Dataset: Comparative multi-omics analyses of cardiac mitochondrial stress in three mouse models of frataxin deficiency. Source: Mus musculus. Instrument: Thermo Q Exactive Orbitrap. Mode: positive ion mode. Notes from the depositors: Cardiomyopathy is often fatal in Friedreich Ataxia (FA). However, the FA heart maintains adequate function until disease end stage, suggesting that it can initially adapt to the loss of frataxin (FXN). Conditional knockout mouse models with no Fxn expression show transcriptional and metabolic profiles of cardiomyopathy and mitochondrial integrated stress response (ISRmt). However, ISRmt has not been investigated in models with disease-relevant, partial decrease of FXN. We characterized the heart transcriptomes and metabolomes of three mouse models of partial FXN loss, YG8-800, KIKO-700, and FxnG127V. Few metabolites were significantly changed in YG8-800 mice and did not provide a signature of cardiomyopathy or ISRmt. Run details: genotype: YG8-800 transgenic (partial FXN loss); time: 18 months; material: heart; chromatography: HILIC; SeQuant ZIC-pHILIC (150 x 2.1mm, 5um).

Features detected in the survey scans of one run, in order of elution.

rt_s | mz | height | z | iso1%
323 | 479.191 | 7.0e4 | 1 | 32
323 | 312.111 | 5.6e4 | - | -
323 | 103.086 | 4.4e4 | - | -
323 | 186.185 | 3.5e4 | - | -
323 | 134.117 | 3.5e4 | - | -
324 | 330.202 | 2.3e4 | - | -
326 | 139.050 | 9.7e4 | - | -
326 | 160.062 | 3.3e4 | - | -
326 | 119.035 | 2.3e4 | - | -
326 | 136.054 | 2.3e4 | - | -
327 | 136.056 | 5.6e4 | - | -
327 | 180.101 | 2.4e4 | - | -
330 | 112.087 | 1.2e5 | - | -
330 | 224.164 | 8.2e4 | - | -
330 | 115.086 | 5.1e4 | - | -
331 | 137.059 | 1.4e5 | - | -
332 | 192.138 | 2.3e4 | - | -
334 | 130.123 | 7.4e4 | - | -
334 | 136.066 | 5.1e4 | - | -
334 | 158.044 | 2.4e4 | - | -
338 | 113.071 | 1.2e5 | - | -
338 | 136.112 | 4.3e4 | - | -
339 | 114.059 | 2.8e4 | - | -
339 | 220.064 | 2.8e4 | - | -
340 | 114.061 | 4.7e4 | - | -
340 | 196.097 | 4.4e4 | - | -
342 | 270.154 | 6.7e4 | - | -
342 | 166.086 | 2.9e4 | - | -
343 | 276.180 | 2.4e5 | 1 | 13
343 | 114.061 | 9.2e4 | - | -
343 | 275.110 | 6.8e4 | - | -
344 | 175.144 | 1.8e5 | 1 | 7
346 | 114.062 | 1.7e5 | - | -
346 | 253.128 | 4.1e4 | - | -
347 | 152.022 | 2.3e5 | - | -
347 | 326.207 | 4.3e4 | - | -
348 | 249.107 | 3.2e5 | 1 | 11
348 | 115.063 | 2.7e5 | 1 | 5
348 | 177.075 | 1.4e5 | 1 | 9
348 | 228.122 | 5.4e4 | - | -
348 | 158.030 | 4.3e4 | - | -
348 | 86.071 | 4.0e4 | - | -
350 | 221.025 | 3.1e4 | - | -
350 | 134.117 | 2.5e4 | - | -
353 | 196.064 | 1.0e5 | - | -
353 | 166.072 | 8.2e4 | - | -
353 | 170.096 | 4.1e4 | - | -
353 | 170.117 | 2.5e4 | - | -
353 | 188.128 | 2.3e4 | - | -
354 | 88.076 | 1.3e5 | - | -
354 | 117.102 | 4.5e4 | - | -
354 | 233.149 | 3.9e4 | - | -
354 | 189.970 | 2.7e4 | - | -
354 | 192.102 | 2.6e4 | - | -
355 | 144.065 | 8.1e4 | - | -
355 | 261.159 | 2.6e4 | - | -
355 | 146.123 | 2.2e4 | - | -
357 | 102.128 | 6.7e4 | - | -
358 | 172.169 | 4.2e4 | - | -
358 | 146.123 | 3.5e4 | - | -
359 | 190.045 | 3.9e4 | - | -
361 | 120.102 | 7.2e4 | - | -
361 | 87.044 | 3.9e4 | - | -
361 | 147.115 | 2.3e4 | - | -
362 | 270.170 | 1.1e5 | - | -
363 | 319.054 | 4.9e4 | - | -
365 | 210.079 | 3.1e5 | 1 | 9
365 | 74.096 | 2.0e5 | - | -
365 | 268.132 | 1.1e5 | 1 | 11
365 | 232.061 | 7.1e4 | - | -
365 | 150.091 | 5.9e4 | - | -
365 | 196.097 | 3.0e4 | - | -
366 | 116.107 | 1.6e5 | 1 | 6
366 | 176.139 | 1.4e5 | 1 | 9
366 | 289.040 | 1.4e5 | 1 | 14
366 | 127.123 | 7.8e4 | - | -
366 | 240.120 | 5.8e4 | - | -
366 | 311.022 | 4.5e4 | - | -
366 | 219.136 | 3.3e4 | - | -
366 | 346.999 | 3.2e4 | - | -
366 | 196.108 | 3.1e4 | - | -
366 | 159.065 | 3.0e4 | - | -
366 | 374.017 | 3.0e4 | - | -
366 | 148.097 | 2.6e4 | - | -
367 | 138.055 | 1.3e5 | 1 | 11
367 | 158.117 | 1.2e5 | - | -
367 | 325.017 | 5.3e4 | - | -
367 | 215.139 | 3.2e4 | - | -
367 | 316.186 | 2.7e4 | - | -
367 | 167.082 | 2.5e4 | - | -
369 | 70.065 | 3.2e4 | - | -
369 | 327.067 | 3.1e4 | - | -
370 | 189.123 | 3.8e4 | - | -
370 | 431.052 | 2.8e4 | - | -
371 | 263.136 | 4.5e4 | - | -
371 | 219.071 | 4.3e4 | - | -
371 | 175.045 | 3.0e4 | - | -
372 | 105.042 | 3.7e5 | - | -
372 | 139.050 | 2.0e5 | - | -
372 | 134.060 | 8.3e4 | - | -
